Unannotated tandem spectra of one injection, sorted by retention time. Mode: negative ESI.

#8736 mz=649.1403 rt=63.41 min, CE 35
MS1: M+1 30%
ProductMz | intensity
254.051 | 2
284.884 | 1
289.347 | 2
300.286 | 2
313.297 | 3
337.274 | 3
376.145 | 2
380.334 | 5
381.111 | 1
411.504 | 2
455.362 | 3
463.223 | 2
473.235 | 3
502.359 | 2
519.107 | 3
524.814 | 4
546.458 | 1
548.103 | 2
587.898 | 8
604.340 | 8
606.138 | 100
607.083 | 2
617.117 | 3
618.274 | 2
627.560 | 6
628.165 | 4
629.621 | 2
631.554 | 7

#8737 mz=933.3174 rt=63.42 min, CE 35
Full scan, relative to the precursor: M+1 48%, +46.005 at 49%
ProductMz | intensity
265.243 | 4
275.862 | 2
295.275 | 4
299.108 | 3
325.140 | 2
339.065 | 2
341.221 | 2
354.982 | 7
380.151 | 2
383.341 | 3
384.960 | 2
389.286 | 3
397.290 | 7
400.220 | 3
407.189 | 2
415.269 | 9
417.290 | 8
427.051 | 5
485.270 | 4
499.393 | 3
515.254 | 5
565.489 | 5
588.254 | 5
739.331 | 9
757.337 | 100
799.331 | 19
865.499 | 2
889.298 | 12

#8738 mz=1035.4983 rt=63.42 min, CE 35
ProductMz | intensity
289.024 | 8
308.188 | 100
375.348 | 16
473.264 | 47
487.734 | 8
587.307 | 63
605.252 | 33
635.165 | 13
640.333 | 8
659.022 | 19
685.345 | 18
704.416 | 8
726.559 | 22
759.671 | 9
761.165 | 10
859.580 | 11
870.283 | 20
891.692 | 12
901.039 | 11
903.619 | 13
906.159 | 16
955.629 | 31
973.308 | 51
975.646 | 14
990.891 | 44
993.472 | 51
1004.272 | 37
1017.053 | 66

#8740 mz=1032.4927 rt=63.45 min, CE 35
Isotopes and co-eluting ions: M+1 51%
ProductMz | intensity
287.991 | 3
306.123 | 100
348.212 | 1
374.084 | 5
491.232 | 1
639.068 | 2
697.302 | 2
723.549 | 3
741.150 | 1
759.184 | 3
841.431 | 4
867.440 | 2
894.386 | 2
903.227 | 7
952.328 | 11
970.436 | 40
978.251 | 5
996.357 | 27
1012.851 | 1
1014.347 | 58

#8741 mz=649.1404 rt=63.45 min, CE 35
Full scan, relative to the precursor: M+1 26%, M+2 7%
ProductMz | intensity
255.291 | 2
284.219 | 2
313.271 | 4
315.132 | 3
322.265 | 2
381.195 | 3
396.428 | 9
427.512 | 2
473.324 | 2
504.400 | 5
515.186 | 4
528.505 | 2
561.695 | 2
570.441 | 3
587.350 | 19
588.576 | 6
604.388 | 12
605.608 | 31
606.268 | 100
606.917 | 3
613.178 | 2
617.514 | 5
619.597 | 3
626.310 | 2
628.332 | 6
630.947 | 2
631.788 | 4
636.020 | 3

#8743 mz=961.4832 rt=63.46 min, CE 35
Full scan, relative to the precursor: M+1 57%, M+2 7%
ProductMz | intensity
314.198 | 2
316.141 | 17
334.189 | 15
359.420 | 3
408.172 | 3
477.845 | 3
545.087 | 4
552.375 | 15
563.398 | 3
570.404 | 6
593.035 | 2
605.262 | 3
639.220 | 2
657.305 | 4
683.205 | 6
711.517 | 2
739.320 | 3
748.601 | 3
797.349 | 3
799.178 | 3
830.592 | 6
840.291 | 3
856.342 | 9
874.441 | 100
889.401 | 2
900.605 | 7
917.403 | 27
943.404 | 27

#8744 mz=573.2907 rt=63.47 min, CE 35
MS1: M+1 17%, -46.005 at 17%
ProductMz | intensity
242.915 | 1
274.760 | 2
291.190 | 67
349.360 | 6
352.388 | 1
371.127 | 2
429.354 | 3
447.082 | 1
473.101 | 5
487.509 | 1
494.203 | 1
497.234 | 2
500.311 | 3
508.590 | 3
513.340 | 1
519.564 | 2
527.128 | 100
528.373 | 2
529.128 | 5
531.537 | 1
540.829 | 5
545.153 | 2
551.185 | 4
553.200 | 4
555.489 | 4
558.163 | 2

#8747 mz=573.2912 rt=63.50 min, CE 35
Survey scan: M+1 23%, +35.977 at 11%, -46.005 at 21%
ProductMz | intensity
187.074 | 2
253.113 | 4
273.260 | 2
291.280 | 60
334.880 | 2
349.265 | 2
389.701 | 5
409.293 | 2
423.388 | 1
440.038 | 2
443.167 | 2
447.279 | 2
463.401 | 1
472.561 | 1
473.284 | 5
487.306 | 1
489.080 | 2
495.419 | 4
501.453 | 4
513.605 | 2
514.850 | 2
526.398 | 3
527.205 | 100
529.242 | 11
539.311 | 2
541.263 | 6
551.188 | 2
555.044 | 7

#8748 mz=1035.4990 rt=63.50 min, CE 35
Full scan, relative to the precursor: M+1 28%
ProductMz | intensity
306.095 | 26
307.170 | 40
308.257 | 56
309.118 | 47
376.037 | 8
473.232 | 90
545.446 | 19
587.310 | 39
659.394 | 15
688.064 | 4
704.386 | 4
801.180 | 15
844.007 | 8
870.323 | 4
877.685 | 9
888.129 | 7
905.104 | 10
906.045 | 13
907.232 | 6
955.584 | 21
960.794 | 20
973.291 | 41
991.153 | 3
999.399 | 29
1005.563 | 17
1015.446 | 6
1017.355 | 100

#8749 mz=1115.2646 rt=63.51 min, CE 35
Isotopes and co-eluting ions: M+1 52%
ProductMz | intensity
529.297 | 7
657.095 | 5
658.732 | 8
702.814 | 23
755.877 | 17
768.498 | 4
782.135 | 12
811.015 | 22
837.756 | 7
840.031 | 6
841.619 | 4
895.325 | 20
985.606 | 24
1024.012 | 5
1027.135 | 100
1053.339 | 4
1065.526 | 10
1071.006 | 63
1096.554 | 14

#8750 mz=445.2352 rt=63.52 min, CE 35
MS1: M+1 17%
ProductMz | intensity
277.188 | 100
381.179 | 6
399.190 | 2
401.263 | 3
427.232 | 1

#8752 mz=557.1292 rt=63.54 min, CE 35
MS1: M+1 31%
ProductMz | intensity
511.285 | 2
513.166 | 100
535.000 | 2
537.138 | 1

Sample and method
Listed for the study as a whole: Petroselinum crispum, blank sample
Instrument: LTQ-FT (Thermo Fisher Scientific)
Sample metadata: cultivar: Paramount; treatment: greenhouse grown; organism: Petroselinum crispum; tissue: shoot
Data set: LC-MS analysis of parsley
